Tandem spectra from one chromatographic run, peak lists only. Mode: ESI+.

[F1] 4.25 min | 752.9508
strong (>30%): 360.194 263.143
medium (5-30%): 361.198 264.146 211.149 308.203
weak (<5%): 183.153 197.135 409.244 638.350 126.060 195.116 537.301 751.440 362.202 296.201 169.137 620.337 424.753 391.234 541.291 421.283 459.263 522.323 650.394 312.197 213.128 294.183

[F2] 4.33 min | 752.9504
strong (>30%): 360.194 263.143
medium (5-30%): 361.198 264.146
weak (<5%): 308.200 638.350 211.147 409.244 751.439 197.133 195.115 537.310 362.200 265.152 183.155 296.199 395.267 126.060 391.237 169.137 421.282 620.336 459.257 650.386 167.120 397.245 639.358 522.331

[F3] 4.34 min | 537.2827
strong (>30%): 263.144 129.106 226.158 217.137 245.133 240.138
medium (5-30%): 169.138 197.133 326.172 389.197 136.081 264.150 120.086 181.111 241.125 213.129 195.117 371.195 376.177 258.151 355.200 247.147 166.092 227.157 215.126 209.095 233.128 189.094

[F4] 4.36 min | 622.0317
strong (>30%): 622.030
medium (5-30%): 540.007 477.989 558.016 393.973
weak (<5%): 475.993 331.958 290.930 413.978 351.963 267.945 289.948 541.008 415.974 455.989 287.952 269.941 292.923 309.956 125.997 329.957 349.961 457.982 265.947 245.939 373.968 559.026 371.975

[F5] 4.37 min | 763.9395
strong (>30%): 360.193 263.143
medium (5-30%): 361.197 211.147 707.396 183.152 707.903 382.179 527.797 264.146 308.203
weak (<5%): 126.061 195.115 197.129 708.397 708.906

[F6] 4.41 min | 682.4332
strong (>30%): 231.175 185.168 510.804 461.272 213.164 404.727 211.148 462.278 183.154 511.308 405.232 448.284 496.809
medium (5-30%): 155.084 461.769 376.219 447.275 390.732 448.784 511.809 441.302 270.184 462.782 454.267 622.401 324.232 447.780 376.719

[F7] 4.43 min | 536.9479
strong (>30%): 263.143 226.158 129.108 217.138
medium (5-30%): 240.139 245.132 389.202 326.172 169.138 120.086 264.149 215.126 197.132 136.079 371.194 195.117 372.171 355.197 258.149 213.127 361.221 376.172 227.160 241.123 246.137 254.156 320.162 309.192

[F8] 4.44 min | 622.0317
strong (>30%): 622.031
medium (5-30%): 540.006 477.990 393.976 475.995 558.015
weak (<5%): 455.987 413.978 289.945 269.943 415.974 351.964 331.961 245.942 559.016 541.008 291.945 457.987 333.951 290.933 287.952 478.980 311.951 247.932 395.967 274.937 352.941 349.970

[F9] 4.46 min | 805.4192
strong (>30%): 263.143
medium (5-30%): 389.191 226.159 129.107 264.147 326.175 217.138 245.131 374.176 166.092 240.137 209.095 371.184 197.130 588.307 120.086 313.191 258.147 633.332
weak (<5%): 360.198 169.137 470.273 393.178 805.416 361.201

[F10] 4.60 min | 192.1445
strong (>30%): 119.055 91.059
medium (5-30%): 120.057 118.072 109.068 192.147

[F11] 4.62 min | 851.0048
strong (>30%): 437.207 169.138 338.139 409.212 231.176 211.149
medium (5-30%): 441.310 183.154 550.289 438.209 197.133 324.232 410.220 461.273 339.143 510.807 607.310 170.142 442.313 711.398 615.877 551.293 241.089 496.812 310.215 616.855 232.179 367.239

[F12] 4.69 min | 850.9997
strong (>30%): 437.204 409.210 231.174 169.138 338.138 211.149
medium (5-30%): 441.312 438.208 550.291 183.153 324.232 197.132 461.272 410.219 607.309 339.143 442.313 232.177 310.215 551.293 461.767 615.871 711.392 439.209 517.813 683.403 616.380 241.088

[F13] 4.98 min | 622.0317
strong (>30%): 622.030
medium (5-30%): 540.005 477.990 558.016 393.973 475.994
weak (<5%): 331.958 289.949 455.989 413.978 415.978 351.961 245.939 290.935 269.941 541.012 391.973 287.951 291.937 333.955 329.960 457.978 186.968 309.959 352.947 274.940 395.970 311.960

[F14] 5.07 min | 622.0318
strong (>30%): 622.029
medium (5-30%): 540.007 477.989 558.017
weak (<5%): 393.973 475.992 413.979 455.990 351.969 289.947 541.015 290.930 331.957 415.975 287.951 247.936 311.951 373.967 411.982 269.941 204.978 309.958 245.941 291.943 274.933 457.978 333.960 189.087

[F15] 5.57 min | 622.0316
strong (>30%): 622.030
medium (5-30%): 540.005 393.973 477.992
weak (<5%): 558.019 331.959 455.991 475.996 413.978 415.978 351.962 289.947 287.950 457.983 269.941 245.940 541.013 309.954 411.981 125.998 333.949 353.960 186.969 311.959 494.004 290.931 332.949 373.973

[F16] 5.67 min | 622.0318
strong (>30%): 622.031
medium (5-30%): 540.008 477.988 393.970
weak (<5%): 558.015 455.990 475.991 331.959 413.980 415.971 541.012 267.947 373.969 289.947 329.961 354.952 351.963 269.938 478.985 353.968 395.969 274.937 352.955 291.942 391.977 247.937 248.926 288.938

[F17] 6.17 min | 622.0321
strong (>30%): 622.031
medium (5-30%): 540.005 477.988
weak (<5%): 558.019 393.971 455.989 475.992 331.958 351.964 413.978 415.970 541.013 289.949 274.935 269.941 287.949 229.927 329.955 457.980 291.938 245.944 290.932 311.958 247.934 411.980 414.972 267.945

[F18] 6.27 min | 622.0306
strong (>30%): 622.031
medium (5-30%): 540.006 477.988 558.016
weak (<5%): 455.989 331.958 475.992 393.974 541.011 351.963 413.981 415.974 289.946 269.942 457.984 311.951 291.936 329.960 125.996 287.950 290.935 274.939 247.933 333.957 373.969 267.944 204.977 371.969

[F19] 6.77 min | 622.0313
strong (>30%): 622.030
medium (5-30%): 540.007 477.988 558.016
weak (<5%): 393.975 475.994 455.990 413.978 289.949 331.956 415.973 351.964 287.950 245.937 274.938 269.939 247.935 125.995 457.986 311.951 329.969 391.974 291.937 349.965

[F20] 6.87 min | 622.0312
strong (>30%): 622.030
medium (5-30%): 540.006 477.988
weak (<5%): 558.016 393.976 413.980 455.994 351.961 415.977 331.959 475.998 289.948 274.934 541.012 290.929 373.964 457.977 287.956 269.944 245.942 353.960 248.983 288.935 349.970

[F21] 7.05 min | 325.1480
strong (>30%): 195.084 167.090 205.071 223.080 178.082 179.088 233.063 177.075
medium (5-30%): 194.077 165.075 196.088 168.092 206.077 152.067 224.084 166.079 180.093 251.107 176.067 234.067
weak (<5%): 145.032 105.038 153.070 181.068 192.098 191.091 207.116 203.089

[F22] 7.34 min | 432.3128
strong (>30%): 386.307 218.122
medium (5-30%): 387.309 172.116 200.111 432.312 246.116 219.125
weak (<5%): 264.128 388.312 98.064 120.086 119.083 91.058 182.101 173.120 201.114 99.051 115.062 133.071 117.074 127.044 220.124 247.120

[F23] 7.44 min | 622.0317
strong (>30%): 622.032
medium (5-30%): 540.008 558.016
weak (<5%): 393.977 475.997 477.990 455.990 413.975 331.955 541.005 415.982 289.946 351.962 269.950 311.956 349.970 333.954 290.934

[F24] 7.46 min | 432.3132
strong (>30%): 386.308 218.122 387.311
medium (5-30%): 172.117 432.313 200.113 246.118 219.129 264.129 388.316
weak (<5%): 201.110

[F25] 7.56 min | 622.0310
strong (>30%): 622.032
medium (5-30%): 540.006 477.988 393.974
weak (<5%): 413.978 558.020 475.996 331.957 455.987 415.976 351.968 289.950 291.943 541.008 287.952 274.937 311.952 245.937 290.935 269.943 373.967 329.966 395.976 349.963 352.951 267.948 559.016 391.971

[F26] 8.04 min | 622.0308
strong (>30%): 622.027
medium (5-30%): 540.005 558.014 477.988 393.973
weak (<5%): 455.990 475.995 413.979 351.964 331.960 269.941 541.004 287.949 415.973 309.955 245.944 291.944 289.945 274.934 290.930 329.960 414.965 457.984

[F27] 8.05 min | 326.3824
strong (>30%): 326.380
medium (5-30%): 186.225
weak (<5%): 184.209 187.229 185.211

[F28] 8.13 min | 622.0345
strong (>30%): 622.030
medium (5-30%): 619.437 540.007 477.991 558.018 620.442
weak (<5%): 475.995 393.969 331.955 455.991 413.977 415.972 125.996 289.949 541.007 457.980 274.932 287.955 292.932 373.968 395.965 351.970 245.938

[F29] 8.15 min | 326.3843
strong (>30%): 326.382
medium (5-30%): 186.228
weak (<5%): 187.225

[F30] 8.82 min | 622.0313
strong (>30%): 622.030
medium (5-30%): 540.008 558.014 477.991 475.993
weak (<5%): 393.971 331.955 455.992 541.007 413.977 415.975 269.941 289.950 274.934 373.968 287.952

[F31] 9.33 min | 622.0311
strong (>30%): 622.030
medium (5-30%): 540.005 477.988
weak (<5%): 393.972 455.986 558.021 331.958 413.981 475.994 351.966 415.977 269.945 289.949 290.930 541.010 353.954 333.950 457.982

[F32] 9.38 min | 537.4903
strong (>30%): 285.012 299.065 225.047 223.068 355.073 356.071
medium (5-30%): 267.003 281.053 286.014 300.068 207.036 303.026 357.071 287.012 301.063 268.984 227.039 226.051 224.066 283.042 373.085 359.030
weak (<5%): 167.056 267.998

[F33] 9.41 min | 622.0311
strong (>30%): 622.029
medium (5-30%): 540.006 558.018 477.989 393.972 475.991
weak (<5%): 331.958 455.986 415.974 413.978 269.937 351.963 290.928 541.007 267.944 289.949 329.962 245.943 246.923 478.991 311.949 287.953 349.964 274.937 373.968 457.979 395.969 333.952

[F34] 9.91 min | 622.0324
strong (>30%): 622.029
medium (5-30%): 540.005 477.986 393.965 475.994
weak (<5%): 558.013 455.994 331.955 413.979 289.946 351.959 415.976 541.009 352.948 287.952 269.948 373.967 311.950

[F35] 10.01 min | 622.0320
strong (>30%): 622.030
medium (5-30%): 540.005 558.021 393.972 477.990
weak (<5%): 475.996 289.952 331.960 413.975 351.971 455.992 415.973 349.967 269.942 287.949 329.960 291.939 541.012

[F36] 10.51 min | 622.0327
strong (>30%): 622.028
medium (5-30%): 540.006 393.973
weak (<5%): 477.988 558.016 475.996 331.957 455.986 289.952 413.977 351.965 478.991 541.008 415.973 457.980 333.958 309.955 353.955 373.968 349.968 329.961 290.931 287.951 559.021 274.936 269.940

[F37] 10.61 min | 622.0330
strong (>30%): 622.029
medium (5-30%): 540.005 393.972 477.989
weak (<5%): 558.016 331.957 455.988 475.995 413.981 351.965 415.974 289.943 125.996 541.010 267.940 333.946 311.954 352.946 395.969 186.971 287.950 391.977 457.983

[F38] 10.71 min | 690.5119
strong (>30%): 549.488 551.499 550.489
medium (5-30%): 552.508 547.470 299.260 225.048 287.013 223.068 109.106 361.033 299.063 237.227 357.066 123.122 268.265 239.245 95.091 325.272 356.071
weak (<5%): 285.007 251.243

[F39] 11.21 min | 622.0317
strong (>30%): 622.028
medium (5-30%): 540.003 393.971 558.014
weak (<5%): 475.993 477.989 331.957 289.944 413.980 455.989 351.965 415.973 353.955

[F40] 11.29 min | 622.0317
strong (>30%): 622.027
medium (5-30%): 540.007 477.986 393.975 475.990 558.014 455.989
weak (<5%): 331.959 289.946 541.008 335.221

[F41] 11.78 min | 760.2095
strong (>30%): 355.071 299.065 223.068 356.072
medium (5-30%): 359.031 285.014 225.048 281.054 300.066 357.071 429.090 224.067 371.104 267.001 341.019 301.062 360.029 430.088 297.087 373.085 358.070 207.036
weak (<5%): 226.049 286.012 361.030 287.009 303.026 372.100

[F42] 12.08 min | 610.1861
strong (>30%): 355.071 299.064 285.013 239.099 356.072
medium (5-30%): 418.996 221.087 357.069 267.004 281.055 400.987 240.098 300.065 167.059 286.012 149.049 415.036 344.981 303.024 301.061 419.995 287.011 373.084 225.047 222.089
weak (<5%): 268.004 268.988 241.096

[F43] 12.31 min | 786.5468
strong (>30%): 124.092 551.324
medium (5-30%): 495.264 607.389 123.096 552.327 439.201 125.089 496.274 608.386 663.454
weak (<5%): 440.200 122.101

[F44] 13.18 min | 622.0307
strong (>30%): 622.030
medium (5-30%): 540.008 393.965 477.992
weak (<5%): 455.987

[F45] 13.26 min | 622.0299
strong (>30%): 622.029
medium (5-30%): 540.005 477.987 558.017
weak (<5%): 455.987 413.979 475.997 393.973 331.961 415.974 247.936 288.941 289.948 349.962 351.965 329.970 311.956 287.947 457.985 395.974 478.987 373.967

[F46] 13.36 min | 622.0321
strong (>30%): 622.029
medium (5-30%): 540.006 477.989 558.018
weak (<5%): 455.989 475.992 393.971 351.964 413.979 331.958 415.972 541.008 353.959 245.938 289.947 290.934 329.961 269.941 478.980 311.951 287.954 267.940 457.983 292.925 291.947 391.980 349.969 333.952

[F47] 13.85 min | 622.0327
strong (>30%): 622.029
medium (5-30%): 540.003 477.988
weak (<5%): 558.015 475.995 393.972 455.988 351.962 331.955 415.974 413.978 289.947 541.008 287.951 457.983 290.931 329.961 247.936 269.945 311.950 125.996 333.952 285.952 349.963 291.944 267.945 414.971 274.935

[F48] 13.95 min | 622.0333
strong (>30%): 622.027
medium (5-30%): 540.003 477.985 393.971
weak (<5%): 475.989 558.013 455.990 415.975 331.957 351.961 413.976 289.945 541.003 333.954 353.954 457.980 309.952 246.923 269.939 395.965 287.949 329.958 267.944 373.968 290.932 125.994 247.934 478.980

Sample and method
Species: Xanthomonas retroflexus and Paenibacillus amylolyticus
Instrument: microTOF LC
Study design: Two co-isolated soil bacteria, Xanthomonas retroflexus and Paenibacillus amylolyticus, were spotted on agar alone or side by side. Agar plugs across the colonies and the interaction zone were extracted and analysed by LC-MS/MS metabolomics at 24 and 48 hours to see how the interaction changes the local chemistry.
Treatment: co-culture interaction zone
Time: 48 h
Medium: 50% tryptic soy agar
Extract: pooled methanol, butanol and ethyl acetate
Data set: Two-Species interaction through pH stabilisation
